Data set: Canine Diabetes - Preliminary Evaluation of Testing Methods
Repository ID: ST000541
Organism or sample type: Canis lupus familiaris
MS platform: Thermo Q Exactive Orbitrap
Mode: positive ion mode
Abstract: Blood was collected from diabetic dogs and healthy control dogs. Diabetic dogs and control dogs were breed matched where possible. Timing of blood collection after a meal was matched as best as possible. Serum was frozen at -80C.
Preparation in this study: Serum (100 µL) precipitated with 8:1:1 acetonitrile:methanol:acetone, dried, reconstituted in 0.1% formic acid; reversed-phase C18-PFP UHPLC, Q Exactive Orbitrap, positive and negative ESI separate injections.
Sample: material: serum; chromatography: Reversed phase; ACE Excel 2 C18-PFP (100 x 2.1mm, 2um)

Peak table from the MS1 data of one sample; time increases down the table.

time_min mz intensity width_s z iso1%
11.34 70.0124 5.8e5 3 - -
11.34 89.0080 2.5e5 2 - -
11.34 99.0137 2.0e5 13 - -
11.35 91.5044 4.7e5 2 - -
11.35 83.5168 1.9e5 1 - -
11.36 225.1954 3.4e5 2 1 20
11.36 95.0444 2.3e5 2 - -
11.37 266.1508 1.8e5 15 - -
11.37 82.0221 5.0e5 2 - -
11.37 82.5371 2.2e5 11 - -
11.37 536.3337 1.9e5 2 1 27
11.37 83.5168 1.8e5 2 - -
11.37 70.0124 5.5e5 5 - -
11.38 90.5067 1.2e6 10 - -
11.38 89.0080 2.8e5 2 - -
11.38 331.2469 2.3e5 3 1 21
11.38 74.0600 6.2e5 22 - -
11.38 166.0972 1.9e5 83 - -
11.40 89.0080 2.6e5 1 - -
11.40 273.2528 3.3e5 13 1 18
11.41 330.0750 2.3e5 2 - -
11.41 144.0482 2.2e5 2 - -
11.41 207.0539 2.9e5 2 2 24
11.41 386.1377 2.9e5 2 1 22
11.41 145.5300 2.8e5 2 - -
11.41 289.0486 2.0e5 2 - -
11.41 345.1107 1.9e5 3 1 13
11.42 164.0599 9.9e5 2 2 20
11.42 186.0546 8.5e5 2 2 21
11.42 249.5621 5.0e5 1 2 19
11.42 103.0540 3.2e5 2 - -
11.42 310.1015 2.9e5 2 - -
11.42 257.0800 2.7e5 2 2 32
11.42 167.5374 2.3e5 2 - -
11.42 376.2009 2.2e5 3 1 37
11.42 569.2160 2.2e5 2 1 28
11.42 152.5518 1.9e5 2 - -
11.42 154.0334 7.6e5 2 2 15
11.42 229.0489 7.3e5 2 2 25
11.42 149.0593 3.4e5 2 - -
11.42 193.5725 2.3e5 2 2 28
11.42 156.0708 2.3e5 2 2 31
11.42 89.0080 2.1e5 1 - -
11.42 190.0854 2.1e5 2 - -
11.42 575.2329 1.9e5 1 1 35
11.42 173.0460 5.5e5 2 2 17
11.42 151.5326 3.9e5 2 - -
11.42 172.0456 3.7e5 2 2 20
11.42 152.5328 3.6e5 2 - -
11.42 131.0490 2.8e5 2 - -
11.42 174.0437 2.4e5 2 - -
11.43 82.0221 3.8e5 3 - -
11.43 74.0600 6.7e5 91 - -
11.43 248.5544 4.4e5 2 - -
11.43 171.1374 2.5e5 5 - -
11.43 226.5597 1.8e5 2 - -
11.44 276.5855 2.0e5 2 2 34
11.44 90.5067 1.0e6 2 - -
11.44 146.0597 4.4e5 3 - -
11.44 301.0742 4.2e5 2 1 25
11.44 171.0380 7.4e5 2 2 17
11.44 192.5515 2.4e5 2 - -
11.44 84.0575 1.8e5 5 - -
11.45 132.0804 4.0e5 2 - -
11.45 402.0943 2.1e5 2 1 25
11.45 203.0813 1.7e5 2 - -
11.45 602.4473 1.7e5 9 1 39
11.45 653.2545 1.7e5 2 1 38
11.45 231.0758 1.5e6 2 1 14
11.45 89.5066 8.0e5 2 - -
11.45 268.0595 7.7e5 2 2 26
11.45 173.5387 5.9e5 2 - -
11.45 139.9876 3.9e5 3 - -
11.45 173.0360 3.7e5 2 - -
11.45 246.0649 3.5e5 2 2 30
11.45 304.1406 3.0e5 2 - -
11.45 424.3257 2.7e5 5 1 29
11.45 117.0563 2.7e5 2 - -
11.45 187.0863 2.6e5 2 - -
11.45 476.1933 2.4e5 1 2 54
11.45 631.2726 2.3e5 2 1 40
11.45 118.0649 2.0e5 3 - -
11.45 609.2913 2.0e5 1 1 46
11.45 144.0806 1.8e5 2 - -
11.45 400.0943 1.8e5 2 - -
11.45 471.3394 1.8e5 8 2 48
11.45 647.2380 1.8e5 2 1 40
11.45 172.0382 9.0e5 2 2 18
11.45 328.0593 6.6e5 2 - -
11.45 183.5653 4.0e5 2 2 21
11.45 350.2064 3.6e5 2 1 23
11.45 142.5386 3.0e5 2 - -
11.45 147.0677 3.0e5 2 - -
11.45 296.0910 2.8e5 2 2 37
11.45 170.5396 2.6e5 2 - -
11.45 384.1218 2.4e5 2 1 23
11.45 369.0864 2.2e5 2 - -
11.45 324.1219 2.2e5 2 2 41
11.45 175.5763 2.1e5 2 2 27
11.45 389.1011 2.0e5 3 - -
